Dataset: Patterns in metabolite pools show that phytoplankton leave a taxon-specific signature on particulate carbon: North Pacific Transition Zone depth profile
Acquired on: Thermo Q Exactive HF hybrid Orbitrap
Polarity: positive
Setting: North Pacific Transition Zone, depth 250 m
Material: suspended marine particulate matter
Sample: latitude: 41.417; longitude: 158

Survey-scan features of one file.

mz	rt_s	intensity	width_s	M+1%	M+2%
210.113	759	2.5e4	4	-	-
397.971	761	3.1e4	41	-	-
180.102	761	3.1e4	49	-	-
454.961	761	2.9e4	30	-	-
398.968	762	3.6e4	86	-	-
394.007	763	3.3e4	33	-	-
543.942	763	3.1e4	20	-	-
587.750	764	2.9e4	17	-	-
496.918	764	2.5e4	10	-	-
86.072	765	1.0e5	73	-	-
257.149	765	7.5e4	184	-	-
134.045	765	5.1e4	7	-	-
195.974	766	3.5e4	26	-	-
161.033	766	2.8e4	68	-	-
240.986	766	2.8e4	36	-	-
499.951	766	2.7e4	26	-	-
155.082	767	3.0e4	117	-	-
500.949	767	2.9e4	38	-	-
204.124	767	2.6e4	16	-	-
208.039	768	2.8e4	20	-	-
193.063	768	2.8e4	38	-	-
201.057	769	3.1e4	14	-	-
416.986	769	2.9e4	6	-	-
85.077	769	2.8e4	38	-	-
253.965	769	2.5e4	17	-	-
133.105	769	2.5e4	43	-	-
123.092	770	6.4e4	216	-	-
94.546	770	1.2e5	25	-	-
242.987	770	3.6e4	28	-	-
175.087	770	2.7e4	35	-	-
172.153	770	2.5e4	25	-	-
137.107	770	2.5e4	21	-	-
181.122	771	2.6e4	52	-	-
239.128	771	2.6e4	63	-	-
587.249	773	4.8e4	48	-	-
167.082	773	4.1e4	45	-	-
143.055	773	2.8e4	19	-	-
326.925	773	2.5e4	14	-	-
274.057	774	2.6e4	46	-	-
414.990	775	8.3e4	82	-	-
216.972	775	2.9e4	37	-	-
211.144	775	2.8e4	9	-	-
93.045	775	2.6e4	32	-	-
503.912	776	2.7e4	39	-	-
375.961	776	2.5e4	41	-	-
64.065	779	4.0e4	97	-	-
141.102	780	2.6e4	50	-	-
496.918	780	2.5e4	20	-	-
181.097	781	2.6e4	18	-	-
73.077	781	2.6e4	10	-	-
104.107	781	6.4e4	28	-	-
251.985	781	3.1e4	54	-	-
232.984	781	2.6e4	16	-	-
95.049	782	2.8e4	15	-	-
141.001	782	2.6e4	13	-	-
236.953	784	2.6e4	14	-	-
219.989	785	3.1e4	39	-	-
150.112	785	3.1e4	50	-	-
185.026	785	2.9e4	89	-	-
201.057	785	2.8e4	8	-	-
523.896	786	3.0e4	41	-	-
253.965	786	2.5e4	9	-	-
544.939	787	3.4e4	76	-	-
96.081	787	2.8e4	63	-	-
95.049	787	2.7e4	6	-	-
223.039	787	2.5e4	24	-	-
313.044	788	2.8e4	16	-	-
223.097	789	2.9e4	11	-	-
94.546	790	1.1e5	13	-	-
416.986	791	3.9e4	53	-	-
142.123	791	2.8e4	16	-	-
444.270	793	2.6e4	45	-	-
285.030	793	5.3e4	53	-	-
311.051	793	5.1e4	9	-	-
273.148	793	4.9e4	89	-	-
457.021	793	2.9e4	5	-	-
269.059	793	2.8e4	8	-	-
126.055	793	2.6e4	26	-	-
176.082	793	2.5e4	32	-	-
226.048	794	7.6e4	8	-	-
243.059	794	4.9e4	7	-	-
268.063	794	4.0e4	7	-	-
180.070	794	3.6e4	5	-	-
307.054	794	3.2e4	6	-	-
204.066	794	2.6e4	5	-	-
186.055	795	4.6e4	5	-	-
283.039	795	3.5e4	7	-	-
413.032	795	3.1e4	6	-	-
540.991	795	2.9e4	6	-	-
325.052	795	2.8e4	6	-	-
332.025	795	2.5e4	5	-	-
267.062	797	1.0e5	9	-	-
213.094	797	6.0e4	12	-	-
247.108	797	3.3e4	8	-	-
181.082	797	2.9e4	144	-	-
94.546	798	1.3e5	12	-	-
373.093	798	5.0e4	59	-	-
156.138	798	2.5e4	50	-	-
270.012	799	4.5e4	81	-	-
179.093	799	3.1e4	44	-	-
